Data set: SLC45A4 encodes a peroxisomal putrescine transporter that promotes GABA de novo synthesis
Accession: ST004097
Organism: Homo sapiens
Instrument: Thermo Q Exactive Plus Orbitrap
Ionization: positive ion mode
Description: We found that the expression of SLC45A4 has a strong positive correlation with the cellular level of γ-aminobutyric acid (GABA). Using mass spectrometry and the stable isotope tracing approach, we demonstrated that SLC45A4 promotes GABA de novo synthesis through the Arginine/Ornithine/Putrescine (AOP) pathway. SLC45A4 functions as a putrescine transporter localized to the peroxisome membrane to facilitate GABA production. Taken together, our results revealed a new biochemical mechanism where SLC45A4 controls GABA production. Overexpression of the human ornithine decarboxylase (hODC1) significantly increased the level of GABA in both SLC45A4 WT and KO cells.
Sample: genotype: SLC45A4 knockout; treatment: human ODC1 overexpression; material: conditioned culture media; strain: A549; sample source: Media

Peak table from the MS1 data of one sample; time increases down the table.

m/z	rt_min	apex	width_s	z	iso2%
97.065	10.36	4.3e4	11	-	-
186.995	10.36	4.1e4	51	-	-
222.005	10.38	5.0e4	83	-	-
105.043	10.38	4.7e4	77	-	-
224.164	10.41	4.1e4	11	-	-
220.044	10.42	3.9e4	32	-	-
365.136	10.51	2.0e5	337	-	-
134.118	10.55	3.8e4	15	-	-
128.107	10.55	3.8e4	32	-	-
214.984	10.56	5.3e4	66	-	-
85.040	10.57	3.9e4	31	-	-
392.287	10.57	3.8e4	27	-	-
404.249	10.58	4.0e4	8	-	-
650.396	10.58	3.8e4	7	-	-
268.176	10.59	4.0e4	26	-	-
230.139	10.60	4.4e4	124	-	-
354.264	10.60	4.8e4	129	-	-
197.128	10.60	3.8e4	20	-	-
318.264	10.61	3.8e4	6	-	-
402.117	10.62	4.0e4	12	-	-
226.165	10.64	3.8e4	8	-	-
564.360	10.67	3.9e4	14	-	-
309.217	10.67	3.9e4	7	-	-
177.038	10.68	4.2e4	4	-	-
98.061	10.68	3.8e4	1	-	-
481.317	10.69	5.0e4	20	-	-
301.089	10.71	5.5e4	16	-	-
404.249	10.72	4.0e4	4	-	-
343.039	10.72	5.7e4	28	-	-
225.196	10.72	3.8e4	7	-	-
460.276	10.73	4.3e4	43	-	-
240.131	10.75	3.8e4	27	-	-
185.165	10.75	3.8e4	5	-	-
303.046	10.76	1.1e5	29	-	-
197.101	10.76	9.1e4	30	-	-
259.116	10.76	5.8e4	61	-	-
383.252	10.76	4.5e4	10	-	-
278.211	10.76	4.2e4	5	-	-
132.066	10.76	3.9e4	12	-	-
224.186	10.77	5.7e4	229	-	-
430.265	10.77	5.2e4	179	-	-
540.330	10.77	4.4e4	14	-	-
362.125	10.77	3.9e4	10	-	-
176.117	10.77	4.9e4	16	-	-
146.092	10.78	5.8e4	58	-	-
196.097	10.78	4.4e4	17	-	-
225.103	10.79	2.0e5	29	-	-
183.143	10.79	1.4e5	26	-	-
230.175	10.79	5.5e4	151	-	-
230.248	10.79	5.3e4	511	-	-
157.170	10.79	4.6e4	69	-	-
240.180	10.79	4.4e4	93	-	-
198.113	10.79	4.2e4	3	-	-
318.264	10.79	4.1e4	14	-	-
584.357	10.79	4.1e4	8	-	-
309.217	10.79	3.9e4	9	-	-
460.276	10.79	3.8e4	4	-	-
164.113	10.79	1.0e5	25	-	-
401.207	10.80	1.1e5	182	-	-
115.123	10.80	5.0e4	90	-	-
361.271	10.80	4.9e4	17	-	-
213.160	10.80	4.6e4	33	-	-
628.382	10.80	4.5e4	3	-	-
136.111	10.80	6.8e4	31	-	-
386.239	10.80	4.6e4	137	-	-
503.330	10.80	4.0e4	2	-	-
182.145	10.81	5.6e4	22	-	-
101.060	10.81	5.2e4	376	-	-
112.076	10.81	3.8e4	10	-	-
112.087	10.81	8.0e4	33	-	-
89.090	10.81	5.9e4	42	-	-
219.095	10.81	5.1e4	24	-	-
142.086	10.81	3.9e4	5	-	-
129.114	10.82	5.6e4	30	-	-
98.061	10.82	4.5e4	17	-	-
323.080	10.83	4.9e4	20	-	-
202.118	10.83	4.8e4	17	-	-
202.994	10.83	4.4e4	57	-	-
181.216	10.84	8.9e4	13	-	-
177.108	10.84	4.8e4	24	-	-
392.287	10.84	4.4e4	9	-	-
174.149	10.84	3.8e4	4	-	-
191.091	10.85	4.8e4	164	-	-
197.128	10.85	4.1e4	10	-	-
177.039	10.85	4.0e4	9	-	-
214.984	10.85	3.9e4	2	-	-
134.111	10.85	1.9e5	31	-	-
181.063	10.86	7.3e4	3	-	-
335.181	10.86	5.2e4	185	-	-
302.196	10.86	4.0e4	2	-	-
150.125	10.87	1.6e5	32	-	-
153.125	10.87	1.5e5	31	-	-
120.102	10.87	4.1e4	10	-	-
564.359	10.87	4.0e4	8	-	-
158.097	10.87	3.9e4	37	-	-
244.264	10.87	3.7e4	12	-	-
179.124	10.87	2.0e5	33	-	-
133.099	10.87	1.2e5	23	-	-
131.111	10.87	9.7e4	27	-	-
650.395	10.87	4.4e4	5	-	-
188.092	10.87	4.0e4	9	-	-
628.383	10.87	3.9e4	3	-	-
180.108	10.88	8.9e4	36	-	-
181.061	10.88	8.2e4	11	-	-
481.317	10.88	5.1e4	41	-	-
584.357	10.88	4.1e4	6	-	-
460.276	10.89	4.2e4	19	-	-
380.254	10.90	4.2e4	4	-	-
151.087	10.91	4.0e4	3	-	-
301.098	10.91	7.8e4	29	-	-
181.218	10.91	6.6e4	3	-	-
230.139	10.92	4.3e4	30	-	-
181.216	10.94	6.8e4	16	-	-
256.264	10.94	3.7e4	7	-	-
392.287	10.95	3.9e4	67	-	-
302.196	10.95	4.1e4	3	-	-
245.099	10.95	4.0e4	8	-	-
222.149	10.95	3.9e4	11	-	-
115.095	10.98	4.2e4	3	-	-
157.083	10.98	3.7e4	6	-	-
196.097	10.99	4.1e4	8	-	-
207.123	10.99	4.2e4	14	-	-
399.178	11.00	6.3e4	109	-	-
198.185	11.02	4.0e4	15	-	-
309.217	11.03	3.9e4	8	-	-
157.083	11.03	3.8e4	8	-	-
84.056	11.04	4.0e4	15	-	-
225.196	11.04	3.8e4	8	-	-
194.147	11.07	5.0e4	371	-	-
370.243	11.08	3.8e4	6	-	-
131.057	11.08	3.8e4	11	-	-
420.279	11.08	7.0e4	101	-	-
174.149	11.09	4.3e4	12	-	-
126.066	11.09	4.0e4	29	-	-
268.176	11.10	4.0e4	64	-	-
245.099	11.10	3.9e4	8	-	-
271.079	11.10	3.8e4	7	-	-
197.128	11.10	3.9e4	33	-	-
328.212	11.11	4.0e4	32	-	-
256.264	11.11	3.9e4	9	-	-
279.074	11.11	3.8e4	6	-	-
628.383	11.13	4.1e4	5	-	-
540.330	11.14	4.4e4	3	-	-
188.092	11.15	4.0e4	35	-	-
120.104	11.15	7.2e4	20	-	-
206.129	11.16	3.9e4	47	-	-
354.264	11.17	4.4e4	29	-	-
117.066	11.17	4.0e4	9	-	-
140.141	11.18	6.6e4	37	-	-
119.086	11.19	6.2e4	212	-	-
131.057	11.22	4.0e4	11	-	-
98.061	11.23	4.3e4	6	-	-
143.082	11.24	3.9e4	21	-	-
121.124	11.25	1.7e5	38	-	-
138.129	11.25	1.8e5	34	-	-
121.102	11.26	8.8e4	34	-	-
127.123	11.26	3.9e4	6	-	-
166.098	11.27	4.3e4	39	-	-
96.056	11.28	4.6e4	7	-	-
173.129	11.29	4.7e4	30	-	-
240.131	11.29	4.1e4	13	-	-
198.185	11.29	3.9e4	15	-	-
207.123	11.29	3.8e4	13	-	-
207.159	11.30	5.0e4	258	-	-
338.108	11.31	4.2e4	20	-	-
318.264	11.35	3.9e4	36	-	-
222.170	11.36	3.7e4	9	-	-
366.139	11.36	4.4e4	60	-	-
76.103	11.37	5.8e4	39	-	-
120.066	11.37	4.7e4	38	-	-
354.264	11.37	4.6e4	6	-	-
404.249	11.37	4.0e4	10	-	-
240.131	11.37	4.0e4	20	-	-
178.986	11.39	3.7e4	5	-	-
540.330	11.42	4.1e4	6	-	-
317.209	11.42	3.9e4	4	-	-
278.211	11.42	3.7e4	18	-	-
198.185	11.44	3.8e4	13	-	-
120.104	11.45	4.9e4	16	-	-
220.044	11.45	4.2e4	15	-	-
584.356	11.45	4.0e4	15	-	-
178.986	11.47	3.8e4	22	-	-
112.076	11.49	4.1e4	22	-	-
196.097	11.50	4.1e4	36	-	-
245.099	11.50	3.8e4	30	-	-
354.264	11.51	3.8e4	3	-	-
148.116	11.52	9.4e4	31	-	-
169.094	11.53	5.9e4	29	-	-
207.123	11.53	3.8e4	4	-	-
174.149	11.53	3.8e4	22	-	-
173.129	11.54	4.2e4	21	-	-
310.222	11.54	4.2e4	33	-	-
84.056	11.54	3.8e4	9	-	-
191.077	11.59	7.2e4	28	-	-
227.068	11.62	1.3e5	212	-	-
481.317	11.63	4.6e4	14	-	-
584.356	11.63	3.8e4	10	-	-
404.249	11.64	3.7e4	23	-	-
188.092	11.66	4.1e4	66	-	-
99.092	11.68	7.6e4	49	-	-
